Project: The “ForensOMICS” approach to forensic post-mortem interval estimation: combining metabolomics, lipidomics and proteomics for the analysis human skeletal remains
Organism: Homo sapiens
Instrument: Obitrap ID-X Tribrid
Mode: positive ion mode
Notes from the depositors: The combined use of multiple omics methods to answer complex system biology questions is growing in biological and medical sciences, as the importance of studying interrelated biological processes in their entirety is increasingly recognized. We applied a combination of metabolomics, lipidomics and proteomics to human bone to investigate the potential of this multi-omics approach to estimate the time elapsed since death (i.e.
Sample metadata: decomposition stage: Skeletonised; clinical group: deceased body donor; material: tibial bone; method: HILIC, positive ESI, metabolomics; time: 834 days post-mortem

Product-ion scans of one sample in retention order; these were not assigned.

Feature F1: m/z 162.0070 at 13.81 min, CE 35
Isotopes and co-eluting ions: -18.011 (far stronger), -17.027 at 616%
1. 51.7592,999
2. 55.7283,771
3. 62.1263,845
4. 72.7369,882
5. 146.2719,792

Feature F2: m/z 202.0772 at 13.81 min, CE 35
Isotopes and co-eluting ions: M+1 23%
1. 55.8011,31
2. 62.6930,31
3. 82.8441,33
4. 105.4478,36
5. 147.3447,39
6. 147.3544,62
7. 147.3643,51
8. 147.3738,41
9. 152.4756,35
10. 171.2258,31
11. 173.4562,34
12. 173.4633,60
13. 200.0614,33
14. 202.0770,999

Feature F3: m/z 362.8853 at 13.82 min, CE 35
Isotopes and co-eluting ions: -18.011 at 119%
1. 70.8586,425
2. 73.6610,446
3. 75.3200,425
4. 79.4978,430
5. 83.2487,410
6. 84.6537,426
7. 91.9860,454
8. 110.5924,565
9. 160.7156,456
10. 173.4562,999
11. 173.4640,702
12. 207.3705,541
13. 246.7898,422
14. 256.2244,474

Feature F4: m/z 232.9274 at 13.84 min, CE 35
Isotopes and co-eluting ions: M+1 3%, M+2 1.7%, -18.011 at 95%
1. 57.0856,340
2. 58.9636,286
3. 59.8301,334
4. 78.2400,320
5. 106.5813,330
6. 107.3957,378
7. 111.4376,362
8. 121.4015,403
9. 162.4249,418
10. 170.5132,371
11. 173.4635,999
12. 174.5069,361

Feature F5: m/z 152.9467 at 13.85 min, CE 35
1. 74.0037,533
2. 80.0493,630
3. 102.0213,999
4. 107.0005,977
5. 108.0441,502
6. 130.0160,653

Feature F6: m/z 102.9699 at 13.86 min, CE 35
1. 51.7391,98
2. 56.9646,314
3. 72.7358,110
4. 82.2166,98
5. 84.6763,108
6. 85.6844,116
7. 86.0596,999
8. 95.7511,98

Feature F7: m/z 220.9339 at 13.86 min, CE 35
1. 90.9762,999
2. 147.0423,295
3. 155.1811,310
4. 155.9081,351
5. 161.8990,355
6. 210.0771,376

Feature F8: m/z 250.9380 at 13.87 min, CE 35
1. 59.0489,999
2. 74.0751,145
3. 98.9837,594
4. 123.9493,127
5. 125.8694,139
6. 162.8959,150
7. 186.7734,128
8. 211.2121,127
9. 224.1293,127

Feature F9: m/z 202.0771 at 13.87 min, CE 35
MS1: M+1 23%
1. 55.0868,34
2. 102.0909,35
3. 172.0355,36
4. 202.0771,999

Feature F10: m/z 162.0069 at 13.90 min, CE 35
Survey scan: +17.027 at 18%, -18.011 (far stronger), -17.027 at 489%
1. 53.6885,876
2. 56.3807,793
3. 67.3434,999
4. 102.7233,807
5. 106.3829,899
6. 109.1436,935
7. 118.0024,909

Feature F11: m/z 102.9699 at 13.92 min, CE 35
1. 56.9645,250
2. 77.0461,140
3. 86.0596,999
4. 87.9920,137

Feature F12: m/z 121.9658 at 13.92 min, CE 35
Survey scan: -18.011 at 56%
1. 61.0465,388
2. 73.9412,399
3. 93.0568,966
4. 94.0645,999

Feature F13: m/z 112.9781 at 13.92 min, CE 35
1. 58.0858,564
2. 71.9515,999
3. 73.0398,471
4. 88.0345,477
5. 96.0803,629
6. 101.8709,491

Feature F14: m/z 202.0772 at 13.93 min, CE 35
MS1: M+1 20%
1. 57.1229,35
2. 70.1077,35
3. 140.2767,32
4. 147.9379,37
5. 173.4618,209
6. 196.6501,34
7. 202.0770,999

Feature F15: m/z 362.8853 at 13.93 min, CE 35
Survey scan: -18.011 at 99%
1. 75.0549,919
2. 85.8673,737
3. 111.0659,890
4. 112.9579,852
5. 189.0562,734
6. 310.7188,999

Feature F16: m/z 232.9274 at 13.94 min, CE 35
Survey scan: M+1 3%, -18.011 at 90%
1. 53.5634,279
2. 54.3236,316
3. 56.2388,302
4. 57.1353,281
5. 65.3001,285
6. 68.1150,270
7. 79.1643,267
8. 107.6742,300
9. 137.5944,274
10. 152.2923,278
11. 173.4627,999
12. 178.3566,298
13. 199.4913,284
14. 213.1983,266

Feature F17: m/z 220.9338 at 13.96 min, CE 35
1. 57.9097,199
2. 59.0632,206
3. 84.0994,250
4. 90.9761,999
5. 142.1022,208

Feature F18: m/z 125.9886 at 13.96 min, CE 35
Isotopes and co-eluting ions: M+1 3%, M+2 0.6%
1. 53.0382,37
2. 54.0335,14
3. 56.0492,22
4. 56.9644,496
5. 70.0647,13
6. 71.0124,28
7. 80.0490,18
8. 81.0330,29
9. 84.9592,999
10. 102.9697,185
11. 108.0439,14
12. 109.0279,13
13. 120.9802,44
14. 125.9857,34

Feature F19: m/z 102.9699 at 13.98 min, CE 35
1. 50.4632,87
2. 52.0740,93
3. 56.9645,158
4. 64.2911,95
5. 65.2628,81
6. 68.2418,92
7. 86.0596,999
8. 98.8419,86

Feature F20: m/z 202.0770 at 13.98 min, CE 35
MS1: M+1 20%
1. 82.0484,34
2. 82.8837,33
3. 202.0770,999

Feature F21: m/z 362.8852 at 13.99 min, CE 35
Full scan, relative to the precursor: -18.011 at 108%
1. 69.9537,733
2. 70.9794,710
3. 89.9000,711
4. 167.0842,775
5. 173.2103,714
6. 222.2106,892
7. 265.9753,999

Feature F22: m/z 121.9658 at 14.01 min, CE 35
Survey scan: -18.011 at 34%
1. 53.5852,844
2. 64.6152,887
3. 67.0055,898
4. 70.3095,847
5. 72.4516,883
6. 80.0490,999
7. 80.6405,784
8. 81.8346,924
9. 94.1573,774
10. 109.3802,780

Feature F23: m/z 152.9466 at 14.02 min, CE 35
1. 102.0215,704
2. 107.0005,999
3. 108.0442,527
4. 130.0163,980

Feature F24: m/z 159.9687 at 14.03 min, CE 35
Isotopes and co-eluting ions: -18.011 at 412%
1. 52.9506,353
2. 92.0522,841
3. 93.0362,999
4. 114.9442,319
5. 154.1195,345

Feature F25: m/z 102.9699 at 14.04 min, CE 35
1. 67.9521,115
2. 72.1690,128
3. 77.3665,132
4. 86.0596,999
5. 91.9714,113
6. 94.5021,104
7. 94.7212,115
8. 96.5949,135
9. 97.2626,126

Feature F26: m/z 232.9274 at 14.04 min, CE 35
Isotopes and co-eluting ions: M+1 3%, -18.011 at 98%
1. 53.6379,174
2. 53.9930,174
3. 57.2740,180
4. 68.3869,191
5. 76.2158,236
6. 84.5239,176
7. 86.2211,175
8. 88.5346,189
9. 104.8358,208
10. 108.3327,180
11. 118.8921,181
12. 142.3634,205
13. 173.4534,239
14. 173.4608,999

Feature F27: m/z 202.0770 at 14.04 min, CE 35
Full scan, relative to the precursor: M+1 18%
1. 81.0880,37
2. 202.0768,999

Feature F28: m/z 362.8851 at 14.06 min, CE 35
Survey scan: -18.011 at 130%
1. 70.3949,596
2. 91.8247,608
3. 94.7009,619
4. 95.6552,638
5. 112.1944,614
6. 146.9474,640
7. 170.3032,570
8. 173.4576,999
9. 173.4642,674
10. 197.5160,626
11. 224.0602,666
12. 232.5029,576
13. 258.3314,725
14. 334.2640,597

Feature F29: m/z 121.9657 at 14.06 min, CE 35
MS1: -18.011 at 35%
1. 80.0491,982
2. 87.0235,639
3. 94.0647,999

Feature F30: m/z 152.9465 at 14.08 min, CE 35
1. 52.9479,342
2. 102.0213,517
3. 107.0003,999
4. 125.0703,423
5. 126.0544,405
6. 130.0163,575
7. 130.0491,313

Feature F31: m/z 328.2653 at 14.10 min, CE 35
1. 71.9864,150
2. 75.0257,364
3. 89.0591,180
4. 93.0361,679
5. 98.9836,999
6. 99.8616,146
7. 117.0723,172
8. 127.0079,153
9. 242.2279,183
10. 311.2750,154

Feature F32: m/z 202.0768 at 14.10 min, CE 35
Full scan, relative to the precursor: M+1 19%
1. 52.2704,27
2. 77.6124,32
3. 82.3977,29
4. 97.7007,28
5. 113.1623,32
6. 147.3268,31
7. 147.3342,36
8. 147.3436,45
9. 147.3526,63
10. 147.3615,84
11. 147.3697,58
12. 173.4553,39
13. 173.4624,56
14. 202.0768,999

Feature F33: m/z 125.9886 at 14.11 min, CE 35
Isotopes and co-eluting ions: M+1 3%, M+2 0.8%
1. 53.0383,48
2. 54.0335,20
3. 55.0539,15
4. 56.0491,36
5. 56.9644,596
6. 70.0647,19
7. 71.0123,46
8. 80.0490,24
9. 81.0330,45
10. 84.9592,999
11. 102.9697,238
12. 108.0437,21
13. 120.9802,68
14. 125.9856,32

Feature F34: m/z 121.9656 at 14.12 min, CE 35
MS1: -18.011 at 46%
1. 62.9286,437
2. 65.9376,328
3. 80.0491,434
4. 86.9389,353
5. 93.0568,615
6. 94.0645,999
7. 99.8787,346
8. 99.9581,338
9. 105.0139,421

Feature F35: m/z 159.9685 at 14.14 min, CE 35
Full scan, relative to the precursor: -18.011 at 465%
1. 68.9868,291
2. 75.0258,519
3. 92.0521,841
4. 92.0730,330
5. 93.0360,999
6. 103.9777,278
7. 132.1429,362
8. 155.8586,266

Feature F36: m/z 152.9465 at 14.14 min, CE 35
1. 55.9682,303
2. 86.0364,364
3. 88.9899,330
4. 102.0214,863
5. 107.0006,776
6. 108.0441,465
7. 110.9843,355
8. 130.0162,999

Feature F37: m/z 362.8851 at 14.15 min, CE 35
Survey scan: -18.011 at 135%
1. 67.8872,679
2. 130.1671,768
3. 150.1381,639
4. 154.9163,678
5. 173.9150,763
6. 183.0533,999
7. 218.7820,787

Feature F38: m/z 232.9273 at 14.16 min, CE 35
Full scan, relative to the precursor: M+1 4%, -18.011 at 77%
1. 58.0875,944
2. 92.0622,973
3. 133.8518,999
4. 213.0048,889
5. 225.2502,979

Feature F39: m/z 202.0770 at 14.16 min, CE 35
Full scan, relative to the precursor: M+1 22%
1. 74.0563,30
2. 91.8989,31
3. 143.9580,37
4. 202.0769,999

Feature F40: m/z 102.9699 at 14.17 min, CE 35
1. 56.9645,166
2. 61.5828,140
3. 64.6358,143
4. 66.3817,112
5. 66.9607,142
6. 77.8661,123
7. 79.5133,122
8. 86.0595,999

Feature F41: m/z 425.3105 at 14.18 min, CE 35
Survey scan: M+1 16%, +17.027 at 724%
1. 78.9511,814
2. 238.1998,999
3. 280.6896,980
4. 286.0428,930

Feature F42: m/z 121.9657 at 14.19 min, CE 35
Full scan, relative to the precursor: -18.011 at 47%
1. 50.9000,560
2. 62.9287,999
3. 80.0490,713
4. 93.0571,673
5. 94.0648,601

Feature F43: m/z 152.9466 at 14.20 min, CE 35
1. 85.8765,375
2. 102.0216,414
3. 107.0003,999
4. 111.1213,343
5. 112.9406,347
6. 130.0161,821

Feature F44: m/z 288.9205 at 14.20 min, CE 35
1. 57.0695,927
2. 90.9761,769
3. 94.0774,250
4. 121.8667,291
5. 171.1372,999
6. 171.9339,251
7. 219.8973,289
8. 220.9335,313
9. 237.9073,805
10. 255.2119,271

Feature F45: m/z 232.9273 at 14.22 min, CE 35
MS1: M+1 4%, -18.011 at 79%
1. 62.4288,227
2. 63.1126,206
3. 64.2476,212
4. 64.9091,218
5. 65.5449,214
6. 65.7879,191
7. 71.1096,183
8. 172.7654,242
9. 173.4607,999

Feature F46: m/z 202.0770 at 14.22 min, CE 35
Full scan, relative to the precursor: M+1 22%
1. 74.8739,29
2. 84.8798,33
3. 89.1266,30
4. 107.0524,31
5. 124.9562,32
6. 174.0009,32
7. 202.0770,999

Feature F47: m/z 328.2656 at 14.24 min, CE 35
1. 69.9384,137
2. 75.0258,305
3. 89.0592,149
4. 93.0361,850
5. 98.9837,999
6. 116.9964,134
7. 117.0725,364
8. 128.0447,136
9. 150.1757,123
10. 154.1864,144
11. 175.8150,147

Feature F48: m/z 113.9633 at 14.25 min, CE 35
1. 54.2618,907
2. 65.7623,881
3. 69.7625,933
4. 73.0638,983
5. 87.7400,762
6. 89.4531,756
7. 90.3940,882
8. 92.6841,999
9. 99.4736,837

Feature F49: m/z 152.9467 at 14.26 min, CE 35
1. 100.9776,397
2. 102.0214,793
3. 107.0003,999
4. 108.0436,479
5. 113.9374,393
6. 123.0777,409
7. 126.0543,390
8. 130.0161,810

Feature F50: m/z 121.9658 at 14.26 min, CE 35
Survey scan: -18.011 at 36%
1. 52.9522,462
2. 61.0245,365
3. 80.0491,658
4. 81.0082,426
5. 93.0570,488
6. 94.0648,999
7. 111.9431,395

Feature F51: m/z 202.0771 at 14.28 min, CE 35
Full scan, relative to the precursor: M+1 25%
1. 52.0772,31
2. 53.6625,32
3. 68.1725,33
4. 80.3250,35
5. 84.5412,32
6. 113.4637,32
7. 147.3377,50
8. 147.3476,58
9. 147.3565,72
10. 147.3643,53
11. 147.3742,48
12. 147.3838,32
13. 173.4623,42
14. 202.0770,999

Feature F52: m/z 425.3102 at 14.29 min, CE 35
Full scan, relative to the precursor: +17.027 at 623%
1. 66.4343,441
2. 78.1727,466
3. 88.6420,449
4. 93.0966,462
5. 147.3364,560
6. 147.3465,445
7. 147.3557,999
8. 147.3642,917
9. 147.3732,600
10. 173.4574,579
11. 173.4646,678
12. 218.4421,443
13. 396.9977,453

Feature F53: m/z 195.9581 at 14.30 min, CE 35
1. 78.9928,979
2. 100.8628,919
3. 160.0207,999
4. 160.0286,819

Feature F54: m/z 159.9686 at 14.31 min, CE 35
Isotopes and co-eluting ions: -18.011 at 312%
1. 52.0873,293
2. 73.0433,317
3. 79.6403,345
4. 81.5433,349
5. 92.0521,999
6. 93.0361,736
7. 105.1574,331
8. 115.5252,373
9. 147.3347,407
10. 147.3437,533
11. 147.3537,722
12. 147.3633,547
13. 147.3715,528
14. 147.3802,380

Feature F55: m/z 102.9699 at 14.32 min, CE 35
1. 56.9646,135
2. 58.0545,86
3. 67.8947,89
4. 86.0596,999

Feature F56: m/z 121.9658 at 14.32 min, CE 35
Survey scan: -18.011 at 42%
1. 72.9120,598
2. 80.0490,602
3. 93.0571,999
4. 94.0648,929
5. 96.0935,521
6. 121.9652,590

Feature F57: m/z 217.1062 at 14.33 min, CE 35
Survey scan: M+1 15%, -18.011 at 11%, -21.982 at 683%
1. 55.0539,645
2. 57.9506,434
3. 83.0487,736
4. 111.0435,999
5. 148.1505,491
6. 155.0695,652
7. 156.9243,443
8. 171.9154,456
9. 172.1816,494
10. 173.0797,902
11. 217.1044,968

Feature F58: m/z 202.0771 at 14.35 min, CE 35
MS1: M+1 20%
1. 97.8544,28
2. 102.0910,49
3. 130.0645,34
4. 166.8177,30
5. 202.0769,999

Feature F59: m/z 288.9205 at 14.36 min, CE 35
1. 57.0696,999
2. 90.9762,737
3. 148.9912,274
4. 171.1372,963
5. 237.9078,859
6. 277.0593,426

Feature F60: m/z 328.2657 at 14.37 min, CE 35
1. 73.9745,197
2. 75.0256,479
3. 89.0592,335
4. 90.1266,165
5. 93.0362,672
6. 98.9837,999
7. 117.0725,325
8. 128.1443,154
9. 193.0728,174
10. 260.0059,156
11. 261.7906,165
12. 304.2281,234

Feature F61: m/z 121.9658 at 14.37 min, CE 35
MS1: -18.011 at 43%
1. 61.9484,399
2. 80.0490,517
3. 93.0569,999
4. 94.0645,807

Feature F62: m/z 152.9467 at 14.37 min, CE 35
1. 63.0046,506
2. 102.0215,769
3. 107.0002,999
4. 108.0438,847
5. 130.0163,879

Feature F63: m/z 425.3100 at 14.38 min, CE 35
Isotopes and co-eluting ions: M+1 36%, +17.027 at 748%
1. 68.5003,489
2. 77.3461,499
3. 77.8738,485
4. 87.4285,504
5. 106.5016,460
6. 114.4872,490
7. 139.5200,570
8. 173.4619,999
9. 204.8762,555
10. 334.9190,528

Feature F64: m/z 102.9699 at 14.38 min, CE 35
1. 51.7674,111
2. 57.0615,97
3. 60.5391,102
4. 62.8703,97
5. 68.1535,107
6. 68.4119,109
7. 86.0596,999

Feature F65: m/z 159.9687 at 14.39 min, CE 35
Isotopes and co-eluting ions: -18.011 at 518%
1. 51.7621,391
2. 55.7750,442
3. 63.8588,441
4. 92.0521,999
5. 93.0362,993
6. 93.1525,481
7. 129.2946,477

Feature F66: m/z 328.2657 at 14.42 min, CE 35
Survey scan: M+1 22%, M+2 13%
1. 75.0257,528
2. 89.0594,146
3. 93.0362,699
4. 97.8664,141
5. 98.9837,999
6. 102.9876,147
7. 117.0726,201
8. 124.0452,145
9. 154.1430,129
10. 268.1174,152
11. 295.9696,144
12. 304.2292,303

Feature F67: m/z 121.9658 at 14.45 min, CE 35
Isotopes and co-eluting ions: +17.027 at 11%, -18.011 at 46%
1. 80.0491,683
2. 81.0632,641
3. 94.0645,999
4. 105.0694,720

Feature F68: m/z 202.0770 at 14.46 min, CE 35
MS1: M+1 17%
1. 126.1389,33
2. 132.9685,41
3. 183.1091,35
4. 195.1962,46
5. 202.0769,999

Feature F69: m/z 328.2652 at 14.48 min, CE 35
1. 59.0703,152
2. 67.9220,137
3. 75.0256,538
4. 93.0360,662
5. 98.9835,999
6. 117.0726,277
7. 304.2304,150

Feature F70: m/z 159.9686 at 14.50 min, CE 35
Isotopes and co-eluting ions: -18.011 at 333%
1. 53.9998,489
2. 63.9647,481
3. 92.0520,869
4. 93.0362,999
5. 97.0202,511

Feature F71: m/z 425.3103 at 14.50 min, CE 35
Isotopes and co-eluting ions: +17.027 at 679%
1. 93.7248,345
2. 108.3904,368
3. 122.4062,388
4. 137.5640,356
5. 147.3417,326
6. 147.3508,696
7. 147.3602,999
8. 147.3690,500
9. 147.3790,344
10. 161.2750,352
11. 171.1244,317
12. 173.4579,500
13. 188.0443,359
14. 381.2158,383

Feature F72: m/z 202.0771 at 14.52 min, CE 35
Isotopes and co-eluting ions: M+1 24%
1. 67.8998,33
2. 102.0909,43
3. 114.8456,38
4. 202.0771,999

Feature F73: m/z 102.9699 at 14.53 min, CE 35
1. 50.8155,110
2. 51.2618,121
3. 55.7775,112
4. 56.9644,130
5. 56.9744,109
6. 69.2594,126
7. 79.4529,123
8. 86.0596,999

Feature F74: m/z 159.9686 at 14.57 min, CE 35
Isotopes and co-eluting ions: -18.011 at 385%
1. 60.9695,455
2. 61.9581,411
3. 69.0785,365
4. 72.9163,423
5. 92.0522,809
6. 93.0361,999
7. 132.1686,443
8. 145.0892,399

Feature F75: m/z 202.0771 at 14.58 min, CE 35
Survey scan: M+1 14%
1. 64.0480,31
2. 67.8565,33
3. 96.9849,33
4. 100.2591,33
5. 146.3754,30
6. 147.3328,37
7. 147.3411,36
8. 147.3497,49
9. 147.3593,86
10. 147.3678,48
11. 147.3777,40
12. 173.4566,44
13. 173.4632,40
14. 202.0768,999

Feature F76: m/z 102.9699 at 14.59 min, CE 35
1. 53.0604,101
2. 72.8819,96
3. 76.0026,105
4. 86.0596,999
5. 88.9756,115
6. 95.0225,98

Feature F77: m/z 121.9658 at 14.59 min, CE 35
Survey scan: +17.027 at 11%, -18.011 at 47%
1. 62.9288,483
2. 80.0490,643
3. 93.0566,566
4. 94.0648,999
5. 111.1011,379

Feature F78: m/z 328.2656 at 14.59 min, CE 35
1. 75.0257,423
2. 88.9028,160
3. 93.0361,700
4. 98.9837,999
5. 133.0859,201
6. 164.1880,139
7. 200.8551,151
8. 216.1599,143
9. 274.1312,147

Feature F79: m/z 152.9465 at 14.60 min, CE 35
1. 80.9782,464
2. 88.0507,488
3. 88.9901,630
4. 95.0480,453
5. 100.0440,618
6. 102.0214,839
7. 102.1173,542
8. 107.0005,656
9. 108.0438,621
10. 130.0163,999
11. 137.8436,474

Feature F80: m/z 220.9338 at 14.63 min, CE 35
1. 59.0489,394
2. 80.9609,266
3. 90.9761,999
4. 92.9835,287
5. 131.0767,316
6. 146.9273,288
7. 162.0497,271
8. 165.2007,332
9. 165.9603,258
10. 189.2342,313

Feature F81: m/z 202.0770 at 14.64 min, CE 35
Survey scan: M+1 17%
1. 67.9134,31
2. 102.0909,30
3. 113.9945,28
4. 176.9522,29
5. 202.0768,999

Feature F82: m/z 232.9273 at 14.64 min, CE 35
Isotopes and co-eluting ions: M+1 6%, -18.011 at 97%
1. 57.9594,989
2. 62.0648,999
3. 65.9628,942
4. 84.9940,960
5. 181.9193,985
6. 220.9999,966
7. 223.1209,916

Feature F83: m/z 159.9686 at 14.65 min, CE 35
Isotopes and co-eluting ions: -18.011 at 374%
1. 75.0256,453
2. 92.0523,755
3. 93.0361,999
4. 95.9895,460
5. 131.9732,493

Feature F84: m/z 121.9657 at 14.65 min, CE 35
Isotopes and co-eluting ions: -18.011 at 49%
1. 74.0480,456
2. 80.0491,743
3. 93.0568,569
4. 94.0648,999
5. 105.9883,368

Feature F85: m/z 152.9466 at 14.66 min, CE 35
1. 55.9512,449
2. 80.9055,449
3. 89.0804,453
4. 102.0214,999
5. 107.0002,941
6. 130.0161,864
7. 136.1601,577

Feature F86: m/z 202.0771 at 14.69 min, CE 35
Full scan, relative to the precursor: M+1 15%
1. 62.3640,32
2. 79.2345,37
3. 79.5012,33
4. 116.9736,35
5. 120.0695,41
6. 129.7857,34
7. 138.3815,33
8. 173.4568,37
9. 173.4634,62
10. 202.0770,999

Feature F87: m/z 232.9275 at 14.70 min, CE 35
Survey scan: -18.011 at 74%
1. 53.8178,251
2. 55.7241,254
3. 56.4059,259
4. 61.2460,244
5. 64.5000,245
6. 78.3326,263
7. 84.6055,292
8. 90.4563,321
9. 112.6051,260
10. 130.7946,390
11. 173.4628,999
12. 193.7729,269
13. 197.0175,269
14. 219.6554,281

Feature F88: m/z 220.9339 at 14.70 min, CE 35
1. 62.5110,324
2. 64.3373,386
3. 65.1986,400
4. 81.0666,326
5. 88.8184,318
6. 90.9763,999
7. 97.0884,362
8. 98.2469,314
9. 100.4559,346
10. 106.1705,384
11. 115.4667,388
12. 159.4950,472
13. 173.4581,873

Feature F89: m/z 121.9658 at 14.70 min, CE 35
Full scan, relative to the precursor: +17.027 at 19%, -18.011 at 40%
1. 67.9627,435
2. 67.9650,444
3. 76.0810,521
4. 92.0648,479
5. 93.0571,661
6. 94.0647,999

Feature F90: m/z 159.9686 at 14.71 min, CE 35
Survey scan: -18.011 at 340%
1. 63.0462,407
2. 63.9930,373
3. 75.0258,556
4. 92.0521,999
5. 93.0362,597
6. 93.9741,384
7. 151.8890,387
8. 151.9555,418

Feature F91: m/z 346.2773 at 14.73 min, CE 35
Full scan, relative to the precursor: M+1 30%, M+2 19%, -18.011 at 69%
1. 75.0256,588
2. 75.0277,135
3. 93.0361,827
4. 104.8583,121
5. 109.9531,137
6. 117.0723,527
7. 187.9813,139
8. 207.1793,116
9. 211.9958,133
10. 235.8284,137
11. 274.9073,138
12. 286.2192,153
13. 298.9413,129
14. 304.2291,999
